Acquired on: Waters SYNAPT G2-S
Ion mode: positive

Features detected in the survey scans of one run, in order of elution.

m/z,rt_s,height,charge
1057.281,286,6.2e2,-
876.237,286,4.5e2,1
182.187,287,5.7e2,-
103.019,287,5.1e2,-
221.017,287,4.7e2,-
688.184,287,5.9e2,-
161.041,287,8.3e2,-
361.086,287,5.1e2,-
250.070,289,3.8e2,-
1170.318,290,6.5e2,-
836.217,290,6.1e2,1
1025.272,290,4.7e2,-
1172.309,290,5.2e2,-
1058.282,290,4.1e2,-
230.100,290,4.0e2,-
949.252,291,5.1e2,1
115.019,291,7.0e2,-
688.185,291,5.3e2,-
800.228,292,6.6e2,-
951.264,292,4.8e2,-
515.527,293,7.0e2,-
984.250,293,6.8e2,-
949.252,293,6.3e2,-
1172.318,293,5.3e2,-
253.027,293,4.3e2,-
800.237,293,5.4e2,-
1098.297,293,7.7e2,1
1132.287,293,3.7e2,-
1128.289,294,7.8e2,-
538.154,294,5.9e2,1
1169.304,294,4.7e2,-
459.466,294,6.4e2,-
1171.307,294,5.5e2,-
751.220,294,3.8e2,1
981.244,295,6.2e2,-
250.074,295,6.0e2,-
1057.281,295,5.5e2,-
1024.265,295,3.8e2,-
1025.283,296,4.9e2,-
950.272,296,4.4e2,-
875.256,297,6.0e2,-
1058.269,297,6.0e2,1
447.123,297,4.8e2,-
252.030,298,3.7e2,-
836.224,299,4.6e2,-
983.269,299,3.8e2,-
836.210,300,4.8e2,-
237.020,300,6.1e2,-
835.226,301,6.6e2,-
910.231,301,6.1e2,-
355.062,301,4.0e2,-
1025.288,301,3.9e2,-
1097.283,301,6.4e2,-
910.239,302,5.3e2,-
613.168,302,6.3e2,-
801.227,302,6.2e2,-
487.495,303,3.9e2,-
1096.312,303,3.9e2,-
1171.310,303,6.4e2,-
265.044,303,4.4e2,-
984.260,303,4.3e2,-
550.610,303,4.0e2,-
1130.289,303,8.6e2,-
802.229,303,4.2e2,-
411.102,304,5.6e2,-
687.190,304,8.7e2,-
258.274,304,3.9e2,-
447.122,305,4.3e2,-
313.031,305,3.8e2,-
801.235,305,4.4e2,-
876.253,305,3.7e2,1
836.223,305,5.6e2,1
281.044,305,4.0e2,-
455.107,306,4.5e2,-
1172.308,306,5.1e2,1
1170.316,306,6.8e2,-
1131.292,307,6.3e2,-
537.153,307,7.0e2,-
801.219,307,4.3e2,-
1169.303,307,4.8e2,-
98.973,307,4.3e2,-
538.152,312,5.4e2,-
949.272,312,6.3e2,-
221.016,312,3.7e2,-
611.162,312,4.8e2,-
1131.281,312,5.7e2,-
133.029,312,4.8e2,-
751.214,312,4.8e2,-
1099.296,312,3.7e2,-
1025.280,313,5.2e2,1
242.279,313,4.2e2,-
237.061,313,4.0e2,-
1096.311,314,5.1e2,-
908.246,314,8.1e2,-
908.224,315,6.4e2,-
710.192,315,4.2e2,-
951.261,315,5.4e2,1
253.027,315,4.4e2,-
836.220,315,5.1e2,1
538.153,315,4.7e2,-
1171.314,316,7.2e2,-
92.999,316,6.1e2,-
983.238,316,4.3e2,-
427.070,316,4.2e2,-
411.103,316,6.5e2,-
129.034,316,6.7e2,-
240.265,316,4.8e2,-
1055.287,316,4.9e2,-
1170.307,317,5.8e2,-
984.250,317,4.8e2,-
910.236,317,4.3e2,-
1130.291,317,8.2e2,-
240.264,317,6.0e2,1
1169.322,318,4.5e2,-
1095.286,320,5.7e2,-
1098.294,320,5.9e2,1
949.277,320,5.5e2,-
515.526,320,7.0e2,-
237.059,321,4.8e2,-
800.229,321,7.3e2,-
836.216,321,5.1e2,-
613.169,321,4.0e2,-
1171.327,321,3.8e2,-
537.154,321,6.1e2,-
1131.279,322,5.7e2,1
334.328,322,5.6e2,-
906.252,322,5.5e2,-
835.233,322,5.0e2,-
261.054,322,8.8e2,-
1172.313,322,5.2e2,1
1058.268,322,4.2e2,-
217.045,322,3.9e2,-
250.071,322,6.5e2,-
877.243,322,4.4e2,-
984.247,323,5.0e2,-
801.218,323,4.0e2,-
909.251,325,3.7e2,-
279.130,325,5.0e2,-
1170.312,326,7.5e2,-
799.225,326,7.4e2,-
1096.282,326,4.2e2,-
538.150,326,3.8e2,-
411.099,326,4.4e2,-
910.228,327,4.3e2,-
240.226,327,4.0e2,-
115.019,327,6.4e2,-
237.055,327,4.9e2,-
1098.286,327,4.2e2,-
1098.301,327,7.4e2,-
984.258,327,4.9e2,-
1171.306,327,4.7e2,-
279.131,327,3.8e2,-
835.213,327,8.5e2,-
550.616,327,4.1e2,-
1128.281,328,5.5e2,-
801.228,328,5.8e2,-
981.240,328,4.2e2,-
799.233,330,7.2e2,-
612.169,330,8.9e2,-
1099.296,330,4.7e2,-
1058.272,330,4.1e2,1
214.250,331,7.2e2,1
876.253,331,5.7e2,-
1169.315,331,5.1e2,-
951.250,331,4.5e2,-
119.014,331,4.0e2,-
1096.308,331,6.2e2,-
133.029,331,5.6e2,-
800.237,332,4.2e2,-
1172.314,332,5.3e2,-
910.240,332,5.0e2,-
836.221,332,4.5e2,-
710.186,332,4.5e2,-
336.095,332,3.7e2,-
250.073,333,5.7e2,-
612.180,333,3.7e2,-
910.234,334,5.3e2,1
537.159,334,3.8e2,-
799.226,334,8.0e2,-
1128.292,334,6.0e2,-
1057.260,334,3.9e2,-
1132.285,335,3.7e2,-
762.199,335,5.5e2,-
455.108,335,4.6e2,-
1172.325,335,4.2e2,-
1024.269,335,3.8e2,-
1131.286,336,4.8e2,-
1023.294,336,3.7e2,-
1099.302,336,4.5e2,-
336.095,336,4.8e2,-
1128.278,336,6.0e2,-
336.091,336,5.9e2,-
1170.303,337,3.8e2,-
349.105,337,4.4e2,-
362.361,340,3.7e2,-
515.527,341,6.3e2,-
982.265,341,8.6e2,-
1096.300,341,8.4e2,-
1025.278,341,3.8e2,-
1023.291,341,5.7e2,-
